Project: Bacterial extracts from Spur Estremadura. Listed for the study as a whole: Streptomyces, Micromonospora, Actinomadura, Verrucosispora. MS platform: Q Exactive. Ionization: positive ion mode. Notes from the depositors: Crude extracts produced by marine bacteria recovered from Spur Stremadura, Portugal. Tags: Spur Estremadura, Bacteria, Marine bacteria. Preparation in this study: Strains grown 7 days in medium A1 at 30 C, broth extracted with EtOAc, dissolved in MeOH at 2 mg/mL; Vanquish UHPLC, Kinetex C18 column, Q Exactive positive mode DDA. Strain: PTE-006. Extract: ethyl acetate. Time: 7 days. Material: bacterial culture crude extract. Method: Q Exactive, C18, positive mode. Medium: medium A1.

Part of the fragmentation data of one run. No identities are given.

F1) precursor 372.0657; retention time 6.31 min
[98.9845,100%]
[174.9921,32%]
[176.9889,5%]
[250.9999,15%]
[327.0078,6%]

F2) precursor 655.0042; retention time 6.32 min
[98.9845,100%]
[174.9921,32%]
[176.9889,6%]
[250.9998,15%]
[252.9969,8%]

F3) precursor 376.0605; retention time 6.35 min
[98.9846,100%]
[174.9921,13%]
[176.9890,27%]
[252.9970,15%]
[254.9939,7%]
[331.0015,9%]

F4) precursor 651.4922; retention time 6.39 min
[147.0804,8%]
[149.0233,4%]
[161.0960,26%]
[163.1115,4%]
[175.1116,22%]
[189.1274,15%]
[231.1741,13%]
[245.1896,10%]
[247.2051,12%]
[300.2130,10%]
[314.2295,6%]
[357.2584,5%]
[358.2548,85%]
[419.3076,17%]
[462.3179,5%]
[546.4119,24%]
[651.4908,100%]

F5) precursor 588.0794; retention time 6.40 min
[98.9845,13%]
[139.0154,100%]
[215.0232,21%]
[217.0202,6%]
[291.0310,7%]
[293.0282,6%]
[543.0212,4%]

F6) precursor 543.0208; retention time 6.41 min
[98.9845,17%]
[139.0154,100%]
[215.0232,14%]
[217.0202,5%]

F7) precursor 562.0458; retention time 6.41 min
[98.9845,14%]
[139.0154,100%]
[215.0233,12%]
[217.0202,11%]
[293.0282,6%]

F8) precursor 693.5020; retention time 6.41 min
[147.0803,6%]
[161.0959,21%]
[175.1116,22%]
[189.1273,11%]
[231.1742,7%]
[245.1898,8%]
[247.2053,7%]
[300.2128,8%]
[314.2282,4%]
[357.2581,5%]
[358.2547,100%]
[461.3180,18%]
[546.4119,17%]
[693.5006,53%]

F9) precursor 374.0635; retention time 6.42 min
[87.0446,6%]
[98.9846,100%]
[105.0338,7%]
[132.1017,6%]
[174.9922,23%]
[176.9892,13%]
[251.0000,7%]
[252.9971,12%]
[261.1851,7%]
[269.2467,5%]
[329.0051,7%]

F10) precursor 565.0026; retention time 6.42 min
[98.9845,13%]
[139.0154,100%]
[160.9974,25%]
[161.0961,13%]
[175.1118,13%]
[200.9322,17%]
[237.0051,15%]
[240.9637,20%]
[255.0159,18%]
[331.0233,13%]
[333.0210,13%]
[334.9821,20%]
[376.2476,14%]
[410.9897,27%]
[412.9868,24%]
[486.9992,20%]
[488.9951,59%]
[565.0031,98%]

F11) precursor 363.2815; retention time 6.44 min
[114.0722,31%]
[135.0803,4%]
[149.0959,28%]
[163.1115,21%]
[177.1272,8%]
[220.1136,16%]
[233.1896,100%]
[234.1929,4%]
[346.2545,98%]

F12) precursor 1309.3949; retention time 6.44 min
[89.0602,6%]
[129.0522,24%]
[149.0231,32%]
[150.0270,5%]
[193.0496,28%]
[194.0522,5%]
[277.0678,14%]
[347.1101,28%]
[365.1203,100%]
[583.1819,17%]
[601.1878,29%]
[819.2432,7%]
[837.2495,7%]
[1309.3926,48%]

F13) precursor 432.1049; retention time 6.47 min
[98.9845,100%]
[135.0571,10%]
[137.0541,6%]
[174.9921,33%]
[176.9890,16%]
[250.9999,13%]
[252.9969,27%]
[387.0468,9%]

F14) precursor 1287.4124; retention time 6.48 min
[89.0602,33%]
[133.0856,13%]
[149.0232,100%]
[193.0495,93%]
[237.0753,33%]
[263.0913,5%]
[281.1016,34%]
[473.1452,10%]
[517.1644,6%]

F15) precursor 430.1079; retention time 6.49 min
[87.0445,9%]
[98.9845,100%]
[135.0571,16%]
[174.9920,50%]
[250.9998,40%]
[283.2628,6%]
[385.0494,9%]

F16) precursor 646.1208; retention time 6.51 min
[98.9845,19%]
[139.0154,100%]
[215.0232,19%]
[217.0202,6%]
[291.0310,5%]
[293.0282,5%]

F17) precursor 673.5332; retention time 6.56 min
[161.0960,12%]
[175.1117,12%]
[189.1273,8%]
[245.1899,6%]
[357.2581,5%]
[358.2548,100%]
[673.5327,32%]

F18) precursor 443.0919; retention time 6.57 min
[77.0159,16%]
[98.9846,100%]
[135.0571,50%]
[139.0154,46%]
[174.9921,30%]
[193.0990,5%]
[215.0233,8%]
[250.9999,13%]

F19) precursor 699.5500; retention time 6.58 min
[161.0960,13%]
[175.1117,12%]
[189.1272,7%]
[245.1898,6%]
[357.2582,5%]
[358.2548,100%]
[699.5480,32%]

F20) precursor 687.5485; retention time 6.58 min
[161.0959,13%]
[175.1116,12%]
[189.1272,7%]
[245.1897,6%]
[357.2580,5%]
[358.2548,100%]
[687.5478,31%]

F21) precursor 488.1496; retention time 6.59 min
[77.0159,15%]
[98.9846,91%]
[135.0571,100%]
[139.0154,37%]
[174.9921,38%]
[193.0990,27%]
[215.0231,11%]
[251.0000,32%]
[291.0311,4%]
[309.0435,4%]
[443.0916,24%]

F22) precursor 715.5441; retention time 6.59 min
[161.0960,13%]
[175.1116,13%]
[189.1273,7%]
[245.1897,6%]
[357.2579,5%]
[358.2548,100%]
[715.5442,19%]

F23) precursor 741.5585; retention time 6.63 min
[161.0959,14%]
[175.1116,13%]
[189.1272,8%]
[229.1796,6%]
[245.1898,6%]
[357.2582,5%]
[358.2548,100%]
[365.1205,6%]
[513.1364,4%]
[741.5580,17%]

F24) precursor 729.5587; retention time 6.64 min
[161.0959,13%]
[175.1116,13%]
[189.1271,7%]
[245.1896,6%]
[357.2580,5%]
[358.2546,100%]
[729.5585,18%]

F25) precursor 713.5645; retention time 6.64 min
[161.0959,13%]
[175.1116,12%]
[189.1272,7%]
[245.1898,6%]
[357.2584,5%]
[358.2548,100%]
[713.5638,34%]

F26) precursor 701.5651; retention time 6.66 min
[161.0959,14%]
[175.1116,13%]
[189.1272,8%]
[245.1896,7%]
[357.2581,6%]
[358.2547,100%]
[701.5636,32%]

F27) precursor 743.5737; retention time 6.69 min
[161.0959,14%]
[175.1116,14%]
[189.1272,7%]
[245.1897,6%]
[357.2581,6%]
[358.2547,100%]
[372.2549,4%]
[414.2610,5%]
[743.5735,18%]

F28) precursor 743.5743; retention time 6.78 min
[161.0959,14%]
[175.1116,12%]
[189.1272,7%]
[245.1896,6%]
[357.2581,5%]
[358.2547,100%]
[743.5747,20%]

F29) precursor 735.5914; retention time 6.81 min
[100.0760,4%]
[105.0703,4%]
[147.0803,14%]
[161.0960,46%]
[175.1116,40%]
[189.1272,23%]
[203.1431,5%]
[245.1898,12%]
[283.2629,5%]
[350.2686,100%]
[392.2791,54%]
[588.4984,45%]
[630.5083,16%]

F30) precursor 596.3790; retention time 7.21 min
[89.0601,21%]
[149.0231,81%]
[281.2470,100%]
[325.2732,7%]
[367.2264,5%]
[411.2524,6%]

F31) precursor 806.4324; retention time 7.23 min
[89.0601,11%]
[149.0232,37%]
[193.0493,10%]
[255.2314,100%]
[281.1015,5%]
[299.2575,9%]
[473.1437,8%]
[491.2997,9%]

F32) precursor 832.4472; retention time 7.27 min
[81.0704,4%]
[89.0602,17%]
[95.0859,4%]
[149.0232,63%]
[193.0495,17%]
[237.0754,6%]
[281.1018,7%]
[281.2472,100%]
[325.2732,7%]
[367.2262,5%]
[411.2524,7%]
[473.1438,12%]
[517.3159,12%]

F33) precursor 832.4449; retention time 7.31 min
[89.0602,18%]
[95.0859,4%]
[149.0232,61%]
[193.0495,17%]
[237.0755,6%]
[281.1019,9%]
[281.2472,100%]
[325.2731,7%]
[367.2266,5%]
[411.2526,7%]
[473.1440,11%]
[517.3156,13%]

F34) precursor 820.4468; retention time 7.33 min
[89.0601,11%]
[149.0232,37%]
[193.0493,11%]
[269.2471,100%]
[281.1015,5%]
[313.2732,8%]
[473.1438,7%]
[505.3153,9%]

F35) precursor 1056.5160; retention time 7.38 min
[89.0601,11%]
[149.0232,35%]
[193.0494,20%]
[237.0754,6%]
[269.2471,100%]
[281.1016,8%]
[313.2732,6%]
[473.1438,8%]
[505.3153,13%]

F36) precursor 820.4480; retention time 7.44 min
[89.0602,13%]
[149.0233,39%]
[193.0495,11%]
[269.2473,100%]
[281.1018,6%]
[313.2734,8%]
[473.1449,8%]
[505.3159,13%]

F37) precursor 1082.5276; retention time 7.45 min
[89.0601,13%]
[149.0232,39%]
[193.0493,21%]
[237.0753,7%]
[281.1015,9%]
[295.2628,100%]
[339.2888,5%]
[473.1436,9%]
[531.3311,15%]

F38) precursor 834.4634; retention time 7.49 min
[89.0602,11%]
[149.0232,37%]
[193.0494,11%]
[281.1017,5%]
[283.2628,100%]
[327.2889,8%]
[473.1439,8%]
[519.3312,9%]

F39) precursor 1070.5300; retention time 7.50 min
[89.0601,11%]
[149.0232,35%]
[193.0494,20%]
[237.0754,6%]
[281.1017,8%]
[283.2627,100%]
[327.2889,5%]
[473.1437,8%]
[519.3312,13%]

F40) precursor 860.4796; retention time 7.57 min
[89.0602,15%]
[149.0233,54%]
[193.0495,15%]
[237.0755,5%]
[281.1018,8%]
[309.2785,100%]
[353.3047,7%]
[473.1441,9%]
[545.3472,11%]

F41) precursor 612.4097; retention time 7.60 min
[89.0601,16%]
[149.0232,53%]
[297.2784,100%]
[341.3045,8%]

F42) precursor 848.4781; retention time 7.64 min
[89.0601,11%]
[149.0232,37%]
[193.0494,10%]
[281.1017,5%]
[297.2784,100%]
[341.3045,8%]
[473.1438,8%]
[533.3469,9%]

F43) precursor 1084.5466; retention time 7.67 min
[89.0602,12%]
[149.0232,34%]
[193.0494,19%]
[237.0756,6%]
[281.1018,8%]
[297.2784,100%]
[341.3049,5%]
[473.1433,8%]
[533.3464,14%]

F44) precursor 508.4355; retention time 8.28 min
[198.9646,25%]
[242.9544,9%]
[311.0896,15%]
[355.0795,25%]
[467.2046,100%]

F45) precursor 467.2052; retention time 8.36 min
[147.1169,3%]
[148.1199,2%]
[198.9646,37%]
[242.9544,17%]
[311.0895,22%]
[355.0794,33%]
[467.2046,100%]

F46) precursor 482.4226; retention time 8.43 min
[87.0445,5%]
[95.0859,5%]
[109.1015,5%]
[119.0857,5%]
[133.1013,5%]
[151.1480,5%]
[175.1480,24%]
[193.1587,24%]
[441.2973,100%]

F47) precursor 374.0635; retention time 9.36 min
[90.9770,12%]
[98.9846,100%]
[131.8441,5%]
[174.9920,18%]
[176.9889,19%]
[250.9987,7%]
[252.9970,15%]
[306.3436,12%]
[306.3738,16%]
[338.9258,7%]

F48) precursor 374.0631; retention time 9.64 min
[90.9771,9%]
[98.9846,100%]
[174.9922,27%]
[176.9891,12%]
[252.9979,14%]
[329.0037,6%]

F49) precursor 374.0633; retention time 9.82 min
[90.9773,5%]
[98.9846,100%]
[174.9921,26%]
[176.9891,11%]
[251.0005,8%]
[252.9971,18%]
[329.0062,7%]

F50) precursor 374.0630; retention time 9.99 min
[90.9771,10%]
[98.9846,100%]
[174.9918,27%]
[176.9892,14%]
[250.9998,13%]
[252.9972,15%]
[329.0058,4%]

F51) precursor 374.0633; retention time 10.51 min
[90.9771,7%]
[98.9846,100%]
[174.9923,33%]
[176.9888,12%]
[183.1782,4%]
[250.9999,8%]
[252.9973,15%]
[329.0033,8%]

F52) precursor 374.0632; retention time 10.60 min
[77.0806,4%]
[90.9772,10%]
[98.9846,100%]
[174.9922,36%]
[176.9890,14%]
[212.1410,4%]
[218.2492,4%]
[226.0638,4%]
[251.0000,10%]
[252.9983,15%]
[329.0054,15%]

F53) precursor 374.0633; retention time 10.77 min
[90.9770,11%]
[98.9845,100%]
[174.9924,22%]
[176.9891,10%]
[250.9995,9%]
[252.9967,17%]
[329.0039,10%]

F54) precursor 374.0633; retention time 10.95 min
[90.9770,11%]
[98.9846,100%]
[174.9922,26%]
[176.9890,12%]
[250.9997,9%]
[252.9967,13%]
[327.8687,5%]
[329.0041,8%]
[339.2049,4%]

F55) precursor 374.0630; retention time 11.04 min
[90.9770,8%]
[98.9845,100%]
[110.9143,5%]
[162.0701,4%]
[171.7860,5%]
[174.9918,29%]
[176.9889,10%]
[238.8598,5%]
[250.9996,6%]
[252.9968,15%]
[276.9189,5%]
[278.2775,5%]
[329.0042,12%]

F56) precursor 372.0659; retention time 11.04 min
[90.9686,4%]
[90.9773,8%]
[98.9845,100%]
[111.0439,9%]
[129.0544,6%]
[130.0579,5%]
[174.9922,34%]
[251.0001,30%]
[327.0084,9%]

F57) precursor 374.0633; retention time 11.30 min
[79.9602,5%]
[84.1107,4%]
[90.9769,10%]
[98.9846,100%]
[101.8596,5%]
[140.8445,6%]
[174.9924,31%]
[176.9894,15%]
[208.8313,6%]
[252.9977,13%]
[260.8893,6%]
[277.8928,5%]
[329.0066,11%]

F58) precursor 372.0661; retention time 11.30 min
[84.9354,4%]
[90.9770,8%]
[98.9846,100%]
[111.0444,7%]
[147.0650,6%]
[174.9922,46%]
[246.0671,5%]
[251.0009,25%]
[327.0054,8%]

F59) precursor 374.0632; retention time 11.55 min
[90.9771,8%]
[98.9845,100%]
[174.9922,19%]
[176.9891,11%]
[250.9998,8%]
[252.9967,11%]
[253.3038,4%]
[294.9063,4%]
[329.0061,6%]

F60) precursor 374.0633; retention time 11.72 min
[82.9113,4%]
[90.9771,7%]
[98.9846,100%]
[174.9926,22%]
[176.9893,13%]
[250.9983,5%]
[252.9971,15%]
[327.8738,6%]
[329.0053,16%]

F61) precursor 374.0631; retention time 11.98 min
[90.9772,10%]
[98.9846,100%]
[174.9921,28%]
[175.0919,5%]
[176.9890,13%]
[244.9279,5%]
[251.0001,8%]
[252.9975,16%]
[283.0412,5%]
[327.8673,6%]
[329.0045,8%]

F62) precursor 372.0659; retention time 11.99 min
[90.9769,6%]
[98.9846,100%]
[111.0445,6%]
[155.0796,4%]
[164.9257,4%]
[174.9917,44%]
[250.9996,28%]
[289.3126,6%]
[325.8749,5%]
[327.0091,8%]
